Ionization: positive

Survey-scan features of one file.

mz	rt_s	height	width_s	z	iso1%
955.581	671	2.8e1	3	1	75
471.150	672	2.6e1	8	-	-
1046.580	672	4.5e1	4	-	-
534.215	672	2.6e1	7	-	-
469.125	672	2.6e1	5	-	-
1024.587	673	7.3e1	4	1	48
184.074	673	2.5e1	11	-	-
502.326	673	3.4e1	5	-	-
1078.529	673	2.4e1	3	-	-
115.966	673	2.4e1	29	-	-
1352.404	673	2.3e1	5	-	-
1039.674	674	8.4e1	6	1	54
1061.659	674	3.5e1	5	-	-
287.628	674	3.5e1	11	-	-
549.292	674	3.0e1	7	-	-
548.294	674	3.7e1	6	-	-
288.630	674	2.8e1	11	-	-
500.274	675	5.4e1	12	-	-
619.256	675	4.7e1	10	1	52
998.623	675	3.6e1	4	-	-
412.208	675	7.4e1	12	-	-
186.964	675	2.7e1	3	-	-
523.334	676	9.3e1	3	-	-
602.272	676	3.1e1	4	-	-
521.806	677	2.8e1	5	-	-
581.282	678	5.8e1	9	-	-
596.319	678	4.5e1	11	-	-
992.595	678	3.1e1	4	-	-
562.289	678	2.8e1	4	-	-
261.223	678	7.7e1	9	-	-
338.277	678	3.8e1	11	-	-
545.784	678	2.2e1	6	-	-
632.190	679	6.5e1	5	-	-
636.198	679	4.3e1	8	-	-
502.332	679	3.2e1	5	-	-
568.229	679	2.9e1	7	-	-
1053.591	679	2.8e1	4	-	-
1149.510	679	2.2e1	7	-	-
562.273	679	3.6e1	3	-	-
1120.603	679	2.5e1	4	-	-
560.376	680	4.8e1	4	-	-
633.204	680	8.2e1	11	-	-
617.238	680	2.1e1	4	-	-
561.276	681	9.8e1	5	-	-
636.211	681	4.1e1	10	-	-
632.198	681	6.3e1	9	-	-
637.202	681	5.9e1	9	1	36
596.305	681	3.8e1	8	-	-
186.964	682	2.6e1	5	-	-
141.960	682	2.5e1	13	-	-
139.988	682	2.4e1	7	-	-
546.358	683	5.6e1	8	-	-
482.322	683	8.9e1	11	-	-
532.348	683	4.5e1	9	-	-
505.257	684	6.4e1	3	-	-
560.381	684	6.6e1	6	-	-
701.371	684	6.3e1	11	-	-
336.266	684	6.2e1	3	-	-
392.185	684	3.2e1	4	-	-
471.150	685	5.1e1	3	-	-
354.277	685	4.9e1	4	-	-
511.258	685	3.4e1	9	-	-
534.224	685	2.3e1	4	-	-
1051.613	685	8.6e1	6	1	75
992.604	685	5.9e1	4	1	81
1004.513	685	2.6e1	3	-	-
500.275	686	7.6e1	12	1	47
702.368	686	2.6e1	10	-	-
370.169	686	2.3e1	5	-	-
1037.501	686	2.3e1	7	-	-
955.577	686	9.1e1	8	1	72
229.049	686	3.9e1	3	-	-
559.174	686	3.8e1	11	-	-
473.158	686	3.2e1	3	-	-
1057.615	687	7.1e1	4	-	-
558.170	687	4.0e1	5	-	-
1000.579	687	2.7e1	4	-	-
527.776	687	2.1e1	5	-	-
540.753	688	4.2e1	7	-	-
1046.580	689	5.0e1	5	-	-
158.964	689	4.3e1	5	-	-
287.630	689	3.7e1	12	-	-
548.298	689	3.4e1	5	2	62
986.567	689	2.8e1	9	-	-
473.149	689	2.6e1	7	-	-
483.327	689	2.4e1	4	-	-
502.316	689	2.4e1	9	-	-
547.796	689	2.2e1	3	-	-
155.009	689	2.2e1	4	-	-
467.125	689	2.2e1	7	-	-
259.207	689	7.4e1	9	-	-
1009.500	689	5.2e1	7	1	69
526.269	689	3.9e1	4	-	-
481.306	689	3.8e1	4	-	-
560.175	689	3.2e1	4	-	-
1077.520	689	2.7e1	4	-	-
241.192	689	2.3e1	4	-	-
1019.610	689	2.3e1	4	-	-
338.279	689	2.2e1	3	-	-
526.761	689	2.1e1	4	-	-
1026.596	690	9.4e1	7	-	-
470.239	690	7.1e1	8	-	-
1061.657	690	4.1e1	4	-	-
508.283	690	3.9e1	4	-	-
288.629	690	2.9e1	14	-	-
1049.553	690	2.2e1	4	-	-
985.558	690	6.4e1	10	-	-
561.187	690	5.3e1	7	-	-
229.046	690	4.4e1	5	-	-
275.204	690	3.1e1	8	-	-
563.188	690	3.1e1	4	-	-
241.198	690	2.3e1	8	-	-
240.100	690	2.2e1	10	-	-
565.191	690	2.1e1	8	-	-
413.210	691	3.4e1	6	-	-
563.181	691	3.2e1	6	-	-
139.990	691	2.8e1	8	-	-
633.196	691	2.6e1	2	-	-
489.258	691	9.0e1	11	-	-
1025.592	691	5.7e1	5	-	-
1027.594	691	5.3e1	8	-	-
1012.525	691	3.5e1	9	-	-
541.750	691	2.4e1	6	-	-
529.253	692	9.0e1	13	1	34
1046.564	692	5.4e1	6	-	-
528.251	692	4.9e1	7	-	-
1079.514	692	3.3e1	4	1	104
505.250	692	9.1e1	10	-	-
1013.532	692	3.6e1	6	-	-
481.293	692	3.1e1	5	-	-
1019.595	692	2.6e1	5	1	69
1015.580	692	2.3e1	4	-	-
470.231	693	6.5e1	3	-	-
1075.501	693	6.1e1	5	1	48
528.239	693	5.8e1	5	-	-
243.213	693	5.0e1	9	-	-
1048.568	693	4.7e1	9	-	-
540.267	693	2.7e1	4	-	-
568.232	693	6.2e1	12	-	-
405.259	693	2.8e1	8	-	-
571.239	694	5.4e1	11	-	-
515.314	694	4.6e1	4	-	-
1059.614	694	3.3e1	5	-	-
1042.567	694	3.3e1	5	-	-
1045.542	694	2.9e1	4	-	-
1082.528	694	2.7e1	4	-	-
539.754	694	2.7e1	3	-	-
1044.557	694	2.4e1	5	-	-
520.897	694	2.3e1	3	-	-
543.780	694	3.7e1	3	-	-
570.237	694	2.8e1	7	-	-
573.244	694	2.6e1	7	-	-
1021.579	694	2.6e1	4	-	-
632.186	694	2.5e1	4	-	-
544.286	695	5.3e1	6	2	81
262.226	695	4.8e1	12	-	-
498.314	695	4.3e1	8	-	-
286.121	695	2.8e1	4	-	-
547.380	695	2.4e1	5	-	-
553.279	695	3.8e1	9	-	-
572.242	695	2.7e1	7	-	-
545.280	696	4.1e1	4	-	-
633.196	696	3.8e1	3	-	-
431.188	696	3.0e1	5	-	-
545.782	696	5.2e1	8	-	-
546.785	696	4.2e1	9	-	-
581.274	696	3.7e1	5	-	-
406.187	696	2.3e1	3	-	-
546.357	697	9.2e1	9	-	-
453.245	697	2.8e1	4	-	-
548.792	697	2.3e1	5	-	-
141.959	697	2.4e1	3	-	-
619.267	698	7.1e1	4	1	36
243.210	698	5.0e1	5	-	-
287.125	698	2.5e1	9	-	-
407.194	698	2.3e1	5	-	-
583.415	698	2.3e1	11	-	-
601.264	698	4.2e1	11	-	-
560.379	699	9.6e1	12	1	42
635.206	699	5.2e1	4	-	-
311.027	699	2.4e1	9	-	-
533.357	700	4.9e1	6	-	-
431.193	700	3.6e1	8	-	-
543.272	700	5.6e1	4	2	62
561.275	700	4.7e1	10	-	-
511.251	701	5.3e1	12	-	-
545.269	701	2.6e1	2	-	-
598.301	702	3.6e1	14	-	-
309.209	702	3.0e1	3	-	-
128.952	702	2.3e1	32	-	-
1102.814	702	2.4e1	4	1	101
184.986	704	2.7e1	21	-	-
524.289	704	2.2e1	7	-	-
1102.793	704	2.1e1	5	-	-
651.220	705	2.2e1	5	-	-
619.287	705	8.0e1	8	-	-
111.520	705	2.5e1	6	-	-
454.293	706	7.6e1	14	-	-
110.018	706	2.7e1	24	-	-
280.234	707	4.4e1	9	-	-
